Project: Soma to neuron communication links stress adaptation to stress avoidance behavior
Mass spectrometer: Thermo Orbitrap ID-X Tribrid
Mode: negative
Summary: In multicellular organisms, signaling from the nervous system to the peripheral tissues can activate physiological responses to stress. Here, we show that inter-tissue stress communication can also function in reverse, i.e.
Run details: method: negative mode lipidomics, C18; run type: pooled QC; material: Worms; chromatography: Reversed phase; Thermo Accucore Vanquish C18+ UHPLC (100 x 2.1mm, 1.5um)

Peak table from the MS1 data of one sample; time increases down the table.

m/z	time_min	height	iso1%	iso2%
417.2490	1.20	1.3e5	-	-
457.2806	1.20	1.2e5	-	-
349.1500	1.20	1.2e5	-	-
447.2597	1.20	1.1e5	-	-
417.1761	1.20	1.1e5	-	-
443.2649	1.20	1.1e5	-	-
387.2384	1.20	1.1e5	-	-
281.1757	1.20	1.1e5	-	-
277.1807	1.20	1.0e5	-	-
493.2284	1.20	1.0e5	-	-
660.3147	1.20	1.0e5	-	-
289.2020	1.20	9.8e4	-	-
547.2760	1.20	9.7e4	-	-
531.2810	1.20	9.6e4	-	-
455.3376	1.20	9.5e4	-	-
274.1376	1.20	9.5e4	-	-
413.2540	1.20	9.5e4	-	-
311.1686	1.20	9.4e4	-	-
527.2707	1.20	9.3e4	-	-
451.2183	1.20	9.3e4	-	-
523.2752	1.20	9.2e4	-	-
415.2697	1.20	9.1e4	-	-
494.2235	1.20	8.9e4	-	-
451.0222	1.20	8.9e4	-	-
452.1757	1.20	8.6e4	-	-
387.2749	1.20	8.5e4	-	-
371.2437	1.20	8.3e4	-	-
577.2863	1.20	8.3e4	-	-
555.2652	1.20	8.1e4	-	-
349.2016	1.20	8.1e4	-	-
418.2159	1.20	7.8e4	-	-
499.3268	1.20	7.5e4	-	-
403.2696	1.20	7.3e4	-	-
501.3069	1.20	7.1e4	-	-
427.1971	1.20	6.6e4	-	-
325.1841	1.20	6.6e4	-	-
427.1095	1.20	6.5e4	-	-
545.2967	1.20	6.3e4	-	-
507.2445	1.20	6.2e4	-	-
457.2072	1.20	6.0e4	-	-
345.1186	1.20	5.8e4	-	-
333.1553	1.23	3.6e5	-	-
371.0472	1.23	3.5e5	-	-
421.1549	1.23	3.2e5	19	38
448.2465	1.23	2.5e5	36	-
309.1014	1.23	2.1e5	-	-
431.1836	1.23	1.9e5	-	-
291.0907	1.23	1.8e5	-	-
421.2077	1.23	1.7e5	-	-
477.2701	1.23	1.6e5	-	-
405.2127	1.23	1.6e5	-	-
309.2070	1.23	1.5e5	-	-
385.2590	1.23	1.4e5	-	-
301.2019	1.23	1.1e5	-	-
547.3120	1.23	1.1e5	-	-
401.2905	1.23	1.1e5	-	-
341.2692	1.23	1.0e5	-	-
317.9766	1.23	1.0e5	-	-
421.2258	1.23	8.9e4	-	-
323.2225	1.23	7.1e4	-	-
411.2386	1.23	7.0e4	-	-
574.2763	1.23	4.9e4	-	-
293.1796	1.25	1.0e5	-	-
491.2128	1.25	6.7e4	-	-
325.1478	1.28	1.3e5	-	-
499.1712	1.28	7.5e4	-	-
531.2354	1.28	7.4e4	-	-
514.0176	1.28	6.4e4	-	-
313.0970	1.30	1.7e5	-	-
447.2050	1.30	7.2e4	-	-
448.0948	1.33	2.1e5	-	-
294.1237	1.33	1.8e5	-	-
499.0920	1.33	1.0e5	-	-
453.3217	1.33	4.5e4	-	-
413.1964	1.35	1.9e5	39	-
368.0927	1.35	1.2e5	-	-
279.1089	1.35	1.1e5	-	-
421.0758	1.35	9.0e4	-	-
545.0821	1.35	5.1e4	-	-
498.2623	1.38	1.8e5	42	-
447.0633	1.38	1.7e5	32	-
424.2465	1.38	5.8e4	-	-
267.1963	1.40	1.2e5	-	-
487.2333	1.40	4.4e4	-	-
474.2622	1.45	1.8e5	-	-
300.0255	1.45	8.6e4	-	-
381.0088	1.45	4.7e4	-	-
547.0769	1.48	1.0e5	-	-
574.3149	1.50	1.1e5	36	-
494.2884	1.53	5.9e4	-	-
447.0830	1.53	4.2e4	-	-
450.2622	1.56	2.6e5	24	-
467.2432	1.56	1.7e5	27	-
428.2076	1.56	5.7e4	-	-
334.9194	1.56	5.7e4	-	-
415.1197	1.58	9.3e4	-	-
394.9405	1.58	4.8e4	-	-
313.0783	1.61	3.1e5	-	-
315.1964	1.61	2.7e5	24	-
379.1432	1.61	1.5e5	-	-
442.1386	1.61	1.4e5	-	-
297.0470	1.61	1.1e5	-	-
493.1360	1.61	6.9e4	-	-
362.1321	1.61	6.8e4	-	-
439.1646	1.61	6.6e4	-	-
314.0774	1.61	6.0e4	-	-
525.2010	1.61	6.0e4	-	-
315.0753	1.61	5.1e4	-	-
313.1807	1.66	6.0e4	-	-
326.2336	1.66	5.1e4	-	-
463.1656	1.66	4.3e4	-	-
754.3929	1.68	7.1e4	-	-
350.2334	1.68	5.8e4	-	-
550.3147	1.68	4.5e4	-	-
355.0880	1.68	4.4e4	-	-
311.1685	1.71	7.5e4	-	-
508.0617	1.71	4.9e4	-	-
279.1964	1.71	4.4e4	-	-
391.2849	1.73	4.9e4	-	-
507.0303	1.76	2.1e5	38	-
301.2171	1.76	1.0e5	-	-
476.2778	1.76	9.4e4	-	-
453.1565	1.76	7.1e4	-	-
603.3029	1.76	5.2e4	-	-
446.0658	1.76	4.6e4	-	-
561.3280	1.76	4.3e4	-	-
575.1080	1.76	4.3e4	-	-
314.2335	1.78	3.5e5	24	-
682.3332	1.78	1.3e5	34	-
315.2539	1.78	9.9e4	-	-
591.3384	1.78	4.9e4	-	-
522.1136	1.78	4.7e4	-	-
764.3368	1.78	4.4e4	-	-
271.2277	1.81	3.9e5	18	-
319.2277	1.81	2.0e5	24	-
283.0794	1.81	5.4e4	-	-
375.0418	1.81	4.8e4	-	-
538.3148	1.83	1.5e5	-	-
475.1144	1.83	9.7e4	-	-
580.2655	1.83	8.9e4	-	-
296.2229	1.83	5.8e4	-	-
563.2708	1.83	4.4e4	-	-
302.2335	1.86	1.9e5	-	-
445.0660	1.86	1.5e5	-	-
427.0553	1.86	1.0e5	-	-
526.2935	1.86	7.8e4	-	-
586.3148	1.86	4.5e4	-	-
383.1380	1.89	3.1e5	11	13
698.3668	1.89	1.0e5	50	-
324.1164	1.89	8.7e4	-	-
502.0744	1.89	4.7e4	-	-
317.2121	1.91	2.1e5	24	-
421.2262	1.91	1.8e5	-	-
270.2518	1.91	4.3e4	-	-
474.2622	1.96	3.0e5	22	-
276.1603	1.96	8.8e4	-	-
464.2780	1.96	8.0e4	-	-
405.2490	1.96	5.8e4	-	-
561.2547	1.96	4.2e4	-	-
436.2465	1.99	8.7e4	-	-
501.0992	1.99	8.2e4	-	-
462.2623	1.99	7.9e4	-	-
365.1094	1.99	6.1e4	-	-
301.0927	1.99	4.5e4	-	-
293.2121	2.01	2.5e5	22	-
526.3147	2.01	1.8e5	25	-
526.2576	2.01	1.1e5	31	-
303.1534	2.01	8.6e4	-	-
340.2491	2.01	5.1e4	-	-
564.3303	2.04	7.4e4	-	-
376.2490	2.06	1.4e5	28	-
404.2004	2.06	4.4e4	-	-
321.2434	2.09	1.8e5	20	-
325.1842	2.09	1.2e5	-	-
385.2017	2.12	4.3e4	-	-
424.2466	2.14	2.4e5	-	-
473.2831	2.14	2.3e5	32	-
351.1660	2.14	1.4e5	-	-
346.1445	2.14	1.0e5	-	-
644.4025	2.14	7.0e4	-	-
566.9972	2.14	4.6e4	-	-
429.2854	2.14	4.6e4	-	-
389.1449	2.14	4.6e4	-	-
450.2623	2.17	2.3e5	25	-
268.2281	2.17	1.4e5	-	-
369.2102	2.17	7.1e4	-	-
314.2336	2.17	5.5e4	-	-
431.2647	2.17	5.1e4	-	-
499.2545	2.17	4.6e4	-	-
352.2490	2.19	1.5e5	-	-
317.1545	2.19	6.4e4	-	-
980.5125	2.19	5.6e4	-	-
575.2707	2.19	4.5e4	-	-
552.3304	2.22	3.7e5	27	-
312.2544	2.22	8.3e4	-	-
310.2386	2.22	6.6e4	-	-
309.2433	2.22	6.2e4	-	-
684.3490	2.22	5.2e4	-	-
455.3010	2.22	4.8e4	-	-
563.2706	2.22	4.7e4	-	-
